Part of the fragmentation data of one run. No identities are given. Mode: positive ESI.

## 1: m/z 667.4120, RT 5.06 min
{"peak_mz": [131.1035,162.1300,295.8741,379.2415,405.2469,490.1306,491.2877,496.3891,520.1006,531.3244,544.7589,547.3826,550.7750,578.4282,600.0948,606.9626,608.0458,631.3842,644.2421,664.9091,664.9579,667.4056],
 "RelativeIntensity": [43,52,58,46,46,41,51,43,61,43,55,40,44,61,40,64,61,47,45,52,48,1000]}

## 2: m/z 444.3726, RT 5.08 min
{"peak_mz": [97.1014,133.0864,161.0959,217.0901,230.1301,244.8685,245.1235,253.9130,254.8759,261.1154,271.9279,307.2646,308.2648,312.1689,325.2754,374.8112,392.8144,399.9859,406.1805,431.5163,435.2509,444.3670],
 "RelativeIntensity": [98,91,89,130,112,96,100,110,129,94,100,220,130,109,118,97,111,99,100,104,116,1000]}

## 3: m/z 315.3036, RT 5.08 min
{"peak_mz": [175.0228,187.0623,197.9075,230.9234,231.0052,244.0959,254.2444,255.2404,263.2368,263.8605,268.2620,269.9125,276.9221,278.9006,280.8826,289.1148,297.2395,298.9280,306.9116,307.7257,313.2142,315.3065],
 "RelativeIntensity": [131,63,87,141,176,111,552,104,100,150,34,196,159,96,87,110,90,82,116,34,133,1000]}

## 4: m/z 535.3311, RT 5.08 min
{"peak_mz": [103.0775,107.0832,117.0915,173.1319,192.1465,216.1314,244.9230,254.9043,262.9175,338.0228,344.8326,355.3360,395.7881,428.8515,483.3029,495.1297,501.3075,509.7975,511.5434,532.8489,533.0046,535.3234],
 "RelativeIntensity": [205,136,237,125,123,144,113,135,214,132,113,120,117,125,131,102,104,124,108,207,108,1000]}

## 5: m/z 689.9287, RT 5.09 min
{"peak_mz": [89.0598,305.8568,362.8661,373.2327,397.7851,407.8796,428.8514,459.3252,465.8242,498.7969,499.8093,514.8113,516.7910,526.8619,544.3164,553.3155,558.7843,575.1387,603.9257,608.8851,612.7175,638.7299],
 "RelativeIntensity": [771,778,1000,653,784,640,621,601,680,745,732,627,621,634,778,732,634,745,856,660,653,738]}

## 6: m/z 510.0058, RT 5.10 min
{"peak_mz": [117.0949,143.0875,167.9418,210.1324,222.1297,315.9301,332.6608,344.9723,386.9843,390.8902,397.3154,407.9198,424.7642,427.3467,448.8300,451.4867,467.0126,492.9911,498.4949,499.0049,507.5029,507.9931],
 "RelativeIntensity": [377,188,181,183,185,177,250,347,258,190,204,183,183,202,179,198,268,194,375,528,1000,262]}

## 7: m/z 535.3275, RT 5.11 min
{"peak_mz": [131.1049,175.1287,193.1173,233.0670,252.0954,271.9276,272.9151,319.0158,324.8564,347.2227,403.3123,406.7523,428.9585,488.3412,498.4735,506.8149,509.4938,532.5151,533.2191,533.3125,533.3538,535.3275],
 "RelativeIntensity": [139,137,128,132,157,175,159,227,186,156,173,162,134,129,156,175,148,165,162,257,205,1000]}

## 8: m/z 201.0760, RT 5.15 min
{"peak_mz": [151.0501,176.9767,187.9686,194.9906,201.0741],
 "RelativeIntensity": [72,153,64,81,1000]}

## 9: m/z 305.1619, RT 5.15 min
{"peak_mz": [124.9039,186.1350,212.0033,217.0717,241.1055,245.0692,246.1080,251.0797,263.0876,264.1562,278.2631,278.8849,281.0415,286.9283,289.2357,297.8923,300.0015,303.1528,303.1877,305.1574],
 "RelativeIntensity": [29,140,111,70,153,95,101,172,147,172,38,60,17,83,137,112,98,104,99,1000]}

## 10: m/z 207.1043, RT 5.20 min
{"peak_mz": [85.0997,95.0876,99.0432,110.9789,114.9657,116.9937,118.0671,125.9872,126.9960,146.9994,162.0118,165.0118,165.1633,171.9922,180.0177,182.9814,183.1770,184.1730,188.1267,188.9695,190.0043,205.1008],
 "RelativeIntensity": [479,388,327,335,289,433,304,490,342,266,205,327,259,182,825,281,768,323,300,589,688,1000]}

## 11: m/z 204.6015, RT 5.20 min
{"peak_mz": [95.0856,140.0051,145.9516,146.0150,152.9518,162.0037,164.9661,171.9919,178.0855,183.1748,186.0061,190.0008,196.1000,196.1804,198.1346,198.9702],
 "RelativeIntensity": [362,895,326,284,477,124,408,239,454,395,303,417,1000,550,64,381]}

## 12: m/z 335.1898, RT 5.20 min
{"peak_mz": [85.1046,101.0257,128.0059,134.0483,164.0247,167.0700,183.1661,189.9999,190.0582,239.1343,244.1044,256.1584,257.1462,257.1670,275.1505,310.1666,311.1825,312.9499,315.9112,328.1782,328.2341,329.1783],
 "RelativeIntensity": [212,253,223,258,285,234,560,486,274,323,473,247,465,285,497,334,217,223,245,1000,291,250]}

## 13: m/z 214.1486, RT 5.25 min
{"peak_mz": [173.9348,198.1112,202.1294,204.0175,205.1408,206.1561,211.9951,214.1465],
 "RelativeIntensity": [209,259,364,266,498,290,370,1000]}

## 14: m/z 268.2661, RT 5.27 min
{"peak_mz": [157.0860,170.9261,194.9052,205.0410,210.8981,213.9252,224.0892,224.8900,230.9310,232.9242,246.9006,248.9433,250.9400,252.0822,253.0916,268.2638],
 "RelativeIntensity": [83,54,116,107,75,64,20,134,75,75,29,102,145,67,47,1000]}

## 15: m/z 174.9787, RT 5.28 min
{"peak_mz": [136.0735,156.9743,157.9564,158.9968,163.0093,167.0528,174.9789],
 "RelativeIntensity": [115,88,53,105,81,26,1000]}

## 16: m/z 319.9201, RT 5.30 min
{"peak_mz": [95.9633,171.0711,187.1525,197.9286,206.8798,221.9305,223.9289,231.9269,232.9354,240.2108,241.9486,261.8969,261.9832,265.2727,269.9172,290.8803,300.2930,307.1186,314.1739,318.3018],
 "RelativeIntensity": [151,296,210,59,343,407,521,281,935,80,485,167,56,194,358,244,546,281,213,1000]}

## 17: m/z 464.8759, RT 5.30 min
{"peak_mz": [197.0477,207.0662,257.0874,272.8914,320.8788,339.8856,365.1882,368.9113,375.8228,376.8156,389.3421,398.8299,410.8355,418.1753,428.8594,429.8781,431.4940,431.8921,440.9438,446.8504,447.8470,451.1352],
 "RelativeIntensity": [298,561,549,416,310,373,424,329,384,306,314,302,577,314,1000,455,479,333,467,996,745,306]}

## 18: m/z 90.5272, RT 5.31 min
{"peak_mz": [79.0177,82.5392,88.0243],
 "RelativeIntensity": [551,273,1000]}

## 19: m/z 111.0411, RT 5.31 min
{"peak_mz": [97.0303,98.5130,99.4598,99.7211,99.7821,100.2605,101.4629,108.5390],
 "RelativeIntensity": [420,1000,115,134,100,41,52,524]}

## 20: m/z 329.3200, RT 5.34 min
{"peak_mz": [95.0111,101.0627,193.9526,211.2473,215.8815,251.0902,261.9112,268.2639,269.2660,270.2741,273.1609,276.0224,279.1136,284.8623,293.1818,295.9148,299.9116,310.9124,312.9315,318.8768,320.1237,329.3179],
 "RelativeIntensity": [36,37,35,27,26,44,24,1000,141,46,23,36,21,43,22,30,21,43,50,36,22,521]}

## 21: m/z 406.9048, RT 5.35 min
{"peak_mz": [125.0975,127.0399,228.8997,241.9389,260.1501,284.8554,324.8053,350.8749,352.8777,358.8631,359.8122,362.2226,370.8803,372.8774,374.8752,382.8678,386.8832,386.9258,387.8455,399.8556,405.2333,405.2692],
 "RelativeIntensity": [538,273,314,500,318,398,277,1000,500,269,273,500,735,379,398,322,288,322,322,352,303,318]}

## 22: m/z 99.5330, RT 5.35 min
{"peak_mz": [79.0179,80.9941,87.9243,88.0237,89.0224,97.0305],
 "RelativeIntensity": [571,105,148,919,255,1000]}

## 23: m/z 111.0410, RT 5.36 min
{"peak_mz": [79.5181,88.0251,90.5260,96.0069,97.0268,98.5139,99.5311,99.6309,99.7124,100.4426,108.5360],
 "RelativeIntensity": [222,295,1000,290,259,234,521,91,66,70,202]}

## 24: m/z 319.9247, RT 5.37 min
{"peak_mz": [109.1006,188.9136,204.1013,222.9227,223.9312,223.9839,224.9328,230.9288,232.9397,241.9393,250.9410,260.9165,263.8943,267.1335,269.9088,284.9066,299.9034,306.9086,314.1335,314.1559,318.1596,318.3052],
 "RelativeIntensity": [345,380,231,455,376,369,510,235,1000,353,345,286,247,329,310,212,557,286,357,274,208,278]}

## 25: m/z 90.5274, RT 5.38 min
{"peak_mz": [88.0223,88.5268],
 "RelativeIntensity": [1000,185]}

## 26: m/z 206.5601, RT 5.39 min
{"peak_mz": [105.0348,106.0371,144.9915,160.9868,161.9964,163.0376,172.1229,178.0356,178.1181,178.9987,182.9920,188.1296,188.9662,195.0506,195.8186,197.0093,204.0500],
 "RelativeIntensity": [1000,124,99,115,62,104,98,111,126,179,115,156,335,135,35,317,152]}

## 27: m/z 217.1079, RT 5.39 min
{"peak_mz": [105.0340,106.0370,160.9877,161.9980,179.9003,187.0437,195.0413,197.0111,198.0125,198.0513,204.0513,215.0210,217.1044],
 "RelativeIntensity": [593,35,166,57,30,56,107,155,44,12,49,257,1000]}

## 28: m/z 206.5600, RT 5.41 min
{"peak_mz": [105.0339,134.9456,160.9964,178.9956,188.9679,189.0002,195.0524,197.0112,197.1014],
 "RelativeIntensity": [1000,44,46,93,58,51,64,134,78]}

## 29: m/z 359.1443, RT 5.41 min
{"peak_mz": [136.9227,137.9208,154.9356,176.8990,190.9530,203.9177,208.9612,215.1060,226.0879,262.8825,262.9157,263.9166,296.9319,305.1190,323.1206,338.9060,341.0392,341.1290,342.1346,343.1275,343.1634,359.1407],
 "RelativeIntensity": [77,49,108,50,311,54,64,68,59,50,56,76,56,52,107,56,67,833,139,65,93,1000]}

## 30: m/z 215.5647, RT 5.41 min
{"peak_mz": [105.0352,147.0346,166.9260,175.9700,180.9442,184.9438,193.9445,197.0115,198.9607,202.9536],
 "RelativeIntensity": [930,371,319,245,74,498,402,1000,314,576]}

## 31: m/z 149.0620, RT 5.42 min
{"peak_mz": [105.0318,107.0645,117.0364,131.9717,149.0596],
 "RelativeIntensity": [211,43,48,152,1000]}

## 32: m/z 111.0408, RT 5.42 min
{"peak_mz": [74.9745,79.0182,88.0239,90.9504,92.9418,92.9875,97.0258],
 "RelativeIntensity": [266,336,542,162,214,332,1000]}

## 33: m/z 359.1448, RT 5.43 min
{"peak_mz": [86.1084,136.9219,154.9346,172.9449,190.9541,201.9508,204.9196,208.9647,250.8178,259.1302,260.1318,262.9221,263.9181,269.9314,305.1098,323.1211,323.2514,341.1312,342.1342,343.1385,344.8898,359.1418],
 "RelativeIntensity": [31,112,94,64,276,38,36,31,35,30,32,52,39,33,73,180,40,653,73,73,40,1000]}

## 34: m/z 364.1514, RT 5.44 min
{"peak_mz": [136.9241,172.9413,190.9666,196.9714,208.9636,243.1630,274.9132,279.9135,308.8539,315.3703,323.1283,332.8727,333.0321,341.1323,341.8932,342.1407,344.1262,344.8788,355.0081,359.1370,359.2802,360.1531],
 "RelativeIntensity": [208,299,650,299,354,286,190,299,208,405,323,265,238,711,289,265,282,187,255,1000,204,432]}

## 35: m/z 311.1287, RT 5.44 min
{"peak_mz": [142.9454,155.0589,176.0261,210.9357,217.0799,218.0548,246.8944,268.2332,268.2673,272.8839,275.1807,288.1745,288.1897,289.0776,290.1661,291.8574,291.8935,292.8948,308.8993,309.1663,309.2218,311.1293],
 "RelativeIntensity": [212,222,178,218,194,150,126,178,659,132,188,104,128,158,258,98,150,140,229,174,192,1000]}

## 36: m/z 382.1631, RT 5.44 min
{"peak_mz": [138.9179,179.0243,179.1492,190.9546,194.9219,208.9653,242.0511,245.0617,259.1274,264.8356,280.0460,281.1826,305.1067,323.1203,330.8882,341.1321,342.1317,357.8769,359.1432,364.9009,377.1629,378.9235],
 "RelativeIntensity": [190,214,208,321,226,292,230,163,157,226,163,212,280,423,167,1000,179,206,617,208,262,188]}

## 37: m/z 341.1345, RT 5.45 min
{"peak_mz": [136.9184,139.1588,162.0625,172.9414,190.9538,208.9642,209.9789,225.1408,233.8986,248.0088,257.1266,305.1102,307.9398,310.8622,320.8957,323.1276,323.1660,327.1951,331.4028,338.8983,339.2446,341.1305],
 "RelativeIntensity": [90,42,55,124,304,68,38,39,62,39,40,42,39,53,46,128,38,42,45,39,39,1000]}

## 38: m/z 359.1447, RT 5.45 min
{"peak_mz": [97.1058,136.9224,149.0550,154.9337,172.9432,190.9512,193.9453,197.9453,212.9171,215.0553,243.1590,255.1080,261.1744,272.9006,290.9009,305.1165,323.1198,341.1295,341.2412,342.1336,342.3290,359.1414],
 "RelativeIntensity": [68,94,56,147,141,315,67,75,66,65,56,70,74,57,59,93,274,997,59,250,69,1000]}

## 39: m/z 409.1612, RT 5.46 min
{"peak_mz": [193.1277,224.0105,251.9284,252.9849,260.9924,308.9012,327.3256,328.3895,334.8473,352.8716,355.1224,364.8692,368.8754,369.8867,370.8897,371.1436,374.1235,391.1464,392.8554,406.3082,406.9006,409.1581],
 "RelativeIntensity": [111,107,114,173,110,167,172,146,132,110,145,148,170,155,104,160,101,1000,148,125,115,916]}

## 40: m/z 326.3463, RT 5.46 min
{"peak_mz": [133.0865,173.1297,185.0729,300.0999,308.9096,310.8594,326.3422],
 "RelativeIntensity": [110,64,48,73,137,65,1000]}

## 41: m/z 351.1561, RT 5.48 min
{"peak_mz": [147.1089,182.1225,221.7642,247.0808,264.9209,267.0962,267.1740,269.1846,272.8895,273.1350,276.8852,284.8629,315.1304,321.8975,326.9347,333.1443,333.2997,334.1446,336.1497,338.8995,345.8854,349.1789],
 "RelativeIntensity": [122,112,73,80,158,74,102,158,94,84,129,141,376,94,86,1000,75,244,99,133,99,311]}

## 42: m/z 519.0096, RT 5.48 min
{"peak_mz": [95.0852,146.0540,178.0189,194.1119,227.2027,243.1607,255.9520,260.1339,294.1862,321.8495,333.8701,415.1817,433.9224,451.5190,457.2665,477.8152,480.1504,498.4889,498.5129,507.5118,507.9438,510.0030],
 "RelativeIntensity": [203,198,212,278,212,245,245,206,214,330,242,256,192,234,195,269,300,566,497,1000,234,217]}

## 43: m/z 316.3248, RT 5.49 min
{"peak_mz": [106.0852,123.1213,149.0601,203.9214,206.8799,219.0782,223.0591,235.0658,236.8535,248.9310,255.2387,268.0815,279.2412,298.9085,300.9222,306.8988,314.3224,316.3229],
 "RelativeIntensity": [120,203,107,125,129,96,139,76,147,71,152,212,113,98,122,134,178,1000]}

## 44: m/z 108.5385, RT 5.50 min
{"peak_mz": [79.0161,87.0021,88.0265,89.9623,90.9516,91.0465,91.1019,96.0146,97.0292,100.0341],
 "RelativeIntensity": [320,128,896,394,606,172,128,714,1000,507]}

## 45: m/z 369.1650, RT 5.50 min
{"peak_mz": [158.9357,193.9550,213.1159,214.2542,215.0605,268.2783,269.1746,270.1823,270.8824,277.9414,285.1786,288.8602,315.1313,321.1185,324.1832,333.1381,334.1549,342.8776,347.1058,351.1499,352.1568,369.1609],
 "RelativeIntensity": [63,115,85,77,77,69,153,101,108,62,72,59,195,61,78,200,107,69,61,1000,217,966]}

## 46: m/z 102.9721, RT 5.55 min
{"peak_mz": [84.9595,88.0243,101.0270,102.9705],
 "RelativeIntensity": [873,1000,155,694]}

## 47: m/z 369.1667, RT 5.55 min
{"peak_mz": [99.9881,125.1005,174.9693,184.9412,196.9524,227.0648,251.1682,268.2652,285.1729,287.1914,305.1987,305.8343,315.1337,316.1377,333.1410,334.1435,335.1502,345.8991,351.1511,352.1568,367.2039,367.2599],
 "RelativeIntensity": [63,64,54,75,75,63,79,257,68,219,71,65,170,63,108,111,79,76,1000,270,54,61]}

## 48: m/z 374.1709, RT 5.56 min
{"peak_mz": [85.0269,162.0207,209.0128,245.8365,251.1638,255.2316,268.2646,269.1754,270.1911,315.1408,316.1371,317.1451,327.8723,333.1389,351.1497,351.1972,352.1629,353.1405,355.3074,369.1674,370.1689,372.3059],
 "RelativeIntensity": [37,44,38,39,43,156,78,43,39,42,63,44,71,225,1000,86,127,133,37,156,58,102]}

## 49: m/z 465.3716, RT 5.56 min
{"peak_mz": [234.1831,256.0732,285.2081,311.1313,311.8747,323.3779,332.1370,332.8635,368.8864,369.3703,379.8890,389.0579,389.8731,428.8495,429.8384,433.2454,433.8779,438.5036,446.8619,448.8361,463.0924,465.3686],
 "RelativeIntensity": [306,275,239,234,387,312,335,249,216,299,252,236,382,229,223,221,392,278,327,509,210,1000]}

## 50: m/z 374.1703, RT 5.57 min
{"peak_mz": [162.0227,188.0984,194.8960,237.1199,249.1617,251.1704,256.2268,269.1773,285.1777,287.1927,315.1447,333.1451,351.1554,352.1595,352.2012,352.2310,353.1410,354.1377,363.6891,369.1604,372.2208,372.2924],
 "RelativeIntensity": [189,133,95,87,85,115,105,85,109,122,181,462,1000,164,101,115,93,84,91,395,163,92]}

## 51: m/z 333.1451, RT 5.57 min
{"peak_mz": [111.0120,119.0880,166.9557,174.0300,215.1341,227.0611,247.0946,261.1261,266.9566,272.8908,278.8805,287.1815,292.8405,294.9160,304.8918,307.1429,312.9265,315.1373,328.8474,328.8803,329.6700,331.2927],
 "RelativeIntensity": [127,538,475,557,386,728,563,297,374,424,405,1000,392,336,304,481,721,569,304,114,139,380]}

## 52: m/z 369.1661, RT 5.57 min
{"peak_mz": [112.9910,185.1217,191.1074,194.9414,202.9547,251.1703,268.2715,269.1792,270.1991,277.1005,287.1884,291.1107,303.3738,303.8286,316.8554,333.1378,334.1484,351.1521,352.0096,352.1529,353.1477,367.2232],
 "RelativeIntensity": [75,99,87,143,111,79,78,88,75,89,86,74,101,103,77,312,75,1000,96,165,162,108]}

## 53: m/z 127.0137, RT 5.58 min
{"peak_mz": [84.9610,89.9628,92.9451,115.0317],
 "RelativeIntensity": [1000,319,549,522]}

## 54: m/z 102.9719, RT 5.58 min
{"peak_mz": [84.9606,85.0173,93.0293,100.1308],
 "RelativeIntensity": [1000,198,401,63]}

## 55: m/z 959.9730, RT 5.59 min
{"peak_mz": [251.0561,328.1957,426.1877,434.0450,526.2756,554.7591,593.3157,622.0197,637.2660,638.9073,672.2369,708.6356,783.3702,805.4947,861.6768,892.5510,896.4492,898.3633,903.7535,907.0499,928.6594,959.9678],
 "RelativeIntensity": [74,83,99,101,91,80,69,175,98,122,83,82,77,139,101,75,102,70,87,129,82,1000]}

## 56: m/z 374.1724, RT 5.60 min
{"peak_mz": [123.1168,162.0183,216.9895,269.2712,287.2067,288.9051,308.9151,315.1298,316.1316,327.0380,328.1855,328.8510,333.1390,334.1402,347.0681,347.2123,351.1483,352.1545,353.1451,365.8683,369.1575,372.2108],
 "RelativeIntensity": [87,189,96,89,100,85,100,363,105,77,79,79,403,165,93,99,1000,218,72,78,186,321]}

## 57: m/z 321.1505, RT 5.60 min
{"peak_mz": [181.8500,189.1160,205.9184,214.9230,223.9250,229.0891,234.9366,241.9414,245.8708,258.9103,263.8837,269.9166,277.0961,278.1045,283.0755,301.8973,302.9614,308.8994],
 "RelativeIntensity": [80,333,671,477,311,315,352,1000,417,322,273,417,932,326,235,466,428,224]}

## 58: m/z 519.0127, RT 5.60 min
{"peak_mz": [103.0799,184.0803,227.9241,259.1377,284.1539,315.1296,339.9936,439.3383,442.1372,451.4866,459.5005,473.2858,483.7823,492.6655,497.1967,498.4935,507.5000,507.9971,508.5011,516.3000,516.6779,517.2775],
 "RelativeIntensity": [385,599,253,260,420,282,247,240,298,260,256,253,263,362,279,282,1000,490,247,333,285,266]}

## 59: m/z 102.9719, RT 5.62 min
{"peak_mz": [79.0200,80.0225,81.0166,84.9603,88.0247,90.0195,102.9696],
 "RelativeIntensity": [536,414,439,564,1000,414,311]}

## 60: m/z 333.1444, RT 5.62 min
{"peak_mz": [123.0382,125.0949,182.9621,205.9988,218.8929,247.0145,274.9296,286.1652,290.1045,292.8327,295.7714,303.1747,310.9159,315.1965,315.9488,324.1350,330.9140,331.1310,331.2108,333.1412],
 "RelativeIntensity": [180,77,153,180,67,209,88,109,260,94,146,195,232,105,157,140,260,125,391,1000]}

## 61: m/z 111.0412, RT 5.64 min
{"peak_mz": [88.0247,91.0287,97.0283],
 "RelativeIntensity": [264,364,1000]}

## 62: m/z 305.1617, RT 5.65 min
{"peak_mz": [91.0555,95.0951,165.0914,212.2373,213.2437,270.9199,278.1165,281.9046,283.9122,286.9184,295.1228,298.0658,303.1747,305.1573],
 "RelativeIntensity": [246,80,97,344,52,92,117,81,119,76,46,76,57,1000]}

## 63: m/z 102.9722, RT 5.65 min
{"peak_mz": [84.9606,85.3859,88.0270,88.5218,99.5371],
 "RelativeIntensity": [1000,29,120,111,97]}

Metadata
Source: Homo sapiens
Instrument: maXis
Clinical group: healthy
Method: C18 reverse phase, ESI positive, maXis
Extract: ethanol-water 1:1
Material: facial skin swab
Title: Shiseido skin samples
Tags: skin, beauty products
